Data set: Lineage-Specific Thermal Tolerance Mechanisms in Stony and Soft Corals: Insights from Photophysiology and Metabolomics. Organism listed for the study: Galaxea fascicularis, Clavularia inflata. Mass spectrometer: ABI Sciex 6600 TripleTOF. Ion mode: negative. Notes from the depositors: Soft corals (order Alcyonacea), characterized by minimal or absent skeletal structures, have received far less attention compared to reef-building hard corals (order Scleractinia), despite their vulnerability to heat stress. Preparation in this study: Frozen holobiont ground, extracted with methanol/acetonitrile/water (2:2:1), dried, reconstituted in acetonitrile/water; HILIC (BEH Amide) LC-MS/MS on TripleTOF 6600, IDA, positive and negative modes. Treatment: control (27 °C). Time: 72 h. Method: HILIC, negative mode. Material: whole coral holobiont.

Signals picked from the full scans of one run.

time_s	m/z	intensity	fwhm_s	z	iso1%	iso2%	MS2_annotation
31	664.455	5.7e4	3	-	-	-
31	289.082	5.1e4	6	-	-	-
31	159.970	4.2e4	3	-	-	-
32	341.178	6.8e6	3	1	20	7
32	644.488	2.5e6	3	1	43	-
32	303.097	1.1e6	4	1	18	3
32	616.455	5.8e5	3	-	-	-
32	642.472	4.7e5	3	1	44	-
32	614.441	3.8e5	3	1	38	-
32	586.409	1.6e5	2	-	-	-
32	276.086	1.5e5	4	1	13	-
32	693.472	1.5e5	2	-	-	-
32	631.435	1.0e5	4	-	-	-
32	501.269	9.8e4	3	-	-	-
32	558.098	8.4e4	3	1	20	-
32	699.514	8.2e4	3	1	55	-
32	612.425	6.6e4	3	1	41	-
32	600.425	6.6e4	3	-	-	-
32	697.500	5.2e4	3	-	-	-
32	704.513	4.6e4	3	-	-	-
32	255.231	4.5e4	3	-	-	-
32	427.197	3.7e4	3	-	-	-
32	327.163	6.6e6	3	1	18	6	C17H27O4S-
32	676.478	1.7e5	3	-	-	-
32	648.448	1.3e5	4	-	-	-
32	461.359	1.0e5	3	1	27	-
32	1078.565	9.4e4	3	1	88	41
32	1018.545	8.9e4	3	1	68	20
32	693.265	8.1e4	3	-	-	-
32	588.422	6.1e4	3	-	-	-
32	429.371	5.6e4	3	-	-	-
32	254.012	4.0e4	3	-	-	-
33	376.151	2.2e7	3	1	18	3
33	251.104	9.1e6	3	1	12	2
33	753.306	6.8e6	2	1	40	-
33	313.147	1.5e6	3	1	18	6	C16H25O4S-
33	476.073	2.1e5	3	-	-	-
33	374.957	1.1e5	3	1	25	-
33	290.113	9.5e4	3	-	-	-	C14H16N3O4-
33	425.116	5.5e4	3	-	-	-
33	250.311	4.7e4	3	-	-	-
34	951.542	2.7e6	3	1	76	45
34	126.056	1.5e6	4	1	7	-	C6H8NO2-
34	950.505	4.0e5	3	-	-	-
34	740.292	3.6e5	3	-	-	-
34	775.286	1.2e5	3	-	-	-
34	300.070	8.4e4	4	-	-	-
34	65.999	8.0e4	3	-	-	-
34	205.060	4.5e4	3	-	-	-
34	332.169	4.2e4	3	-	-	-
34	362.135	2.0e6	3	1	21	4
34	954.535	8.6e5	3	1	50	24
34	237.087	4.9e5	4	1	13	-
34	938.528	3.3e5	3	1	56	26
34	937.528	3.1e5	3	-	-	-
34	927.497	2.9e5	3	1	70	69
34	909.532	1.8e5	3	1	71	35
34	461.125	9.5e4	3	-	-	-
34	981.518	7.2e4	3	1	88	-
34	911.640	6.9e4	2	-	-	-
34	355.157	6.2e4	4	-	-	-
34	695.587	5.6e4	3	-	-	-
34	907.516	4.6e4	3	1	60	-
34	656.450	4.2e4	4	1	55	-
34	180.030	3.8e4	3	-	-	-
34	984.522	3.7e4	3	-	-	-
34	284.990	3.6e4	4	-	-	-
35	629.345	1.9e6	3	1	45	11
35	594.507	1.9e6	3	-	-	-	C36H68NO5-
35	534.486	1.8e6	3	-	-	-	C34H64NO3-
35	280.263	5.8e5	3	-	-	-
35	689.366	5.6e5	3	1	44	12
35	597.480	5.4e5	3	-	-	-
35	632.452	5.0e5	4	1	40	-
35	461.288	5.0e5	2	1	30	-
35	611.333	3.9e5	3	1	40	-
35	551.313	3.1e5	3	1	37	-
35	660.482	2.6e5	3	1	35	20
35	645.338	2.5e5	3	1	47	-
35	297.136	2.4e5	4	1	14	13	C12H25O6S-
35	228.033	2.1e5	3	1	10	-	C9H10NO4S-
35	658.467	1.6e5	4	1	42	-
35	569.322	1.4e5	3	1	33	-
35	644.455	1.4e5	3	1	53	40
35	308.294	1.3e5	3	-	-	-
35	630.433	1.2e5	6	-	-	-
35	137.024	1.2e5	3	-	-	-
35	661.332	1.1e5	3	1	48	-
35	616.423	9.7e4	3	1	42	-
35	385.186	8.9e4	5	-	-	-
35	611.495	7.9e4	3	-	-	-
35	968.537	7.4e4	3	-	-	-
35	171.011	6.9e4	4	-	-	-
35	406.123	6.9e4	4	-	-	-
35	450.284	6.1e4	3	-	-	-
35	565.240	6.1e4	3	-	-	-
35	311.293	5.9e4	2	-	-	-
35	168.012	5.7e4	3	-	-	-
35	585.318	5.3e4	3	-	-	-
35	332.124	4.9e4	3	-	-	-
35	583.302	4.9e4	3	-	-	-
35	93.034	4.7e4	3	-	-	-
35	348.120	4.7e4	3	-	-	-
35	705.360	4.7e4	3	-	-	-
35	688.511	4.3e4	3	-	-	-
35	210.023	4.1e4	3	-	-	-
35	686.496	3.7e4	5	-	-	-
35	283.264	4.3e6	3	1	20	-
35	417.320	2.1e6	3	1	26	-
35	389.289	1.4e6	3	1	26	-
35	371.187	2.3e5	3	1	24	-
35	428.244	2.1e5	3	1	33	-
35	347.221	1.2e5	4	-	-	-
35	604.419	1.1e5	3	-	-	-
35	143.035	9.9e4	4	-	-	-
35	291.162	9.7e4	4	-	-	-
35	621.446	9.6e4	2	-	-	-
35	272.076	9.6e4	5	-	-	-
35	422.254	7.8e4	4	-	-	-
35	647.467	6.0e4	3	-	-	-
35	147.030	3.9e4	5	-	-	-
35	648.460	3.5e4	4	-	-	-
36	588.496	8.4e5	2	-	-	-
36	357.172	3.5e5	3	1	21	-
36	343.157	2.7e5	3	1	21	-
36	406.261	2.5e5	3	-	-	-
36	61.989	1.4e5	8	-	-	-
36	273.185	1.3e5	4	-	-	-
36	330.107	1.0e5	3	-	-	-
36	332.160	6.8e4	3	-	-	-
37	392.144	8.1e5	3	1	20	3
37	236.019	4.2e5	3	-	-	-
37	157.014	3.1e5	3	-	-	-
37	282.061	2.9e5	3	-	-	-
37	366.194	1.8e5	3	-	-	-
37	445.183	1.5e5	3	-	-	-
37	254.066	1.1e5	4	-	-	-
37	267.097	8.9e4	3	-	-	-
37	208.024	6.6e4	3	-	-	-
37	129.019	5.2e4	3	-	-	-
37	142.051	4.0e4	3	-	-	-
37	303.233	1.7e7	3	1	17	-
37	331.264	9.9e6	3	1	23	5	C22H35O2-
37	301.217	4.0e6	3	1	21	-	C20H29O2-
37	327.232	2.8e6	3	1	24	-
37	281.248	1.4e6	3	1	21	-
37	329.247	1.1e6	4	1	25	-
37	305.244	1.1e6	3	1	18	-
37	279.232	7.4e5	3	1	20	-
37	766.482	6.1e5	3	-	-	-
37	277.216	5.0e5	3	1	19	-	C18H29O2-
37	771.511	4.4e5	2	1	51	21
37	345.242	3.8e5	2	-	-	-
37	767.475	3.3e5	2	1	36	-
37	769.489	3.0e5	2	1	49	-
37	307.262	2.9e5	2	-	-	-
37	481.254	2.6e5	2	-	-	-
37	778.538	2.5e5	3	-	-	-
37	858.499	2.4e5	2	-	-	-
37	535.301	2.3e5	2	-	-	-
37	112.040	2.3e5	6	-	-	-
37	758.500	2.2e5	2	-	-	-
37	259.242	2.0e5	2	-	-	-
37	795.501	1.7e5	3	-	-	-
37	464.275	1.6e5	2	-	-	-
37	394.223	1.5e5	3	-	-	-
37	865.509	1.4e5	3	-	-	-
37	747.511	1.3e5	2	-	-	-
37	936.573	1.1e5	2	-	-	-
37	812.551	1.1e5	2	1	65	-
37	341.210	1.1e5	3	-	-	-
37	343.224	1.1e5	2	-	-	-
37	1069.549	1.0e5	2	1	64	-
37	952.567	1.0e5	2	1	37	-
37	410.219	8.8e4	3	-	-	-
37	309.277	7.5e4	2	-	-	-
37	348.184	7.3e4	3	-	-	-
37	394.293	6.4e4	2	-	-	-
37	905.591	5.9e4	4	-	-	-
37	302.271	5.6e4	2	-	-	-
37	293.176	4.2e4	3	-	-	-
37	330.215	4.1e4	2	-	-	-
37	845.596	4.1e4	10	-	-	-
37	745.482	4.0e4	3	-	-	-
38	255.232	3.4e6	5	1	17	7
38	253.217	3.4e6	3	1	17	-
38	413.289	3.0e6	3	1	25	-
38	722.510	1.4e6	3	1	46	19	C41H74NO7P [M-H]-
38	227.201	1.3e6	3	1	16	4
38	275.201	1.3e6	3	1	22	-
38	365.268	1.1e6	3	1	24	-	C22H37O4-
38	750.538	1.1e6	3	1	49	24	C43H78NO7P [M-H]-
38	335.221	6.4e5	3	1	23	-	C20H31O4-
38	829.503	6.1e5	3	-	-	-
38	317.211	5.9e5	3	1	24	-
38	855.520	5.3e5	3	-	-	-
38	748.524	4.9e5	3	1	44	-	C43H76NO7P [M-H]-
38	827.489	4.8e5	3	1	55	-
38	363.252	4.2e5	3	1	26	-
38	268.081	3.8e5	5	-	-	-	C12H14NO6-
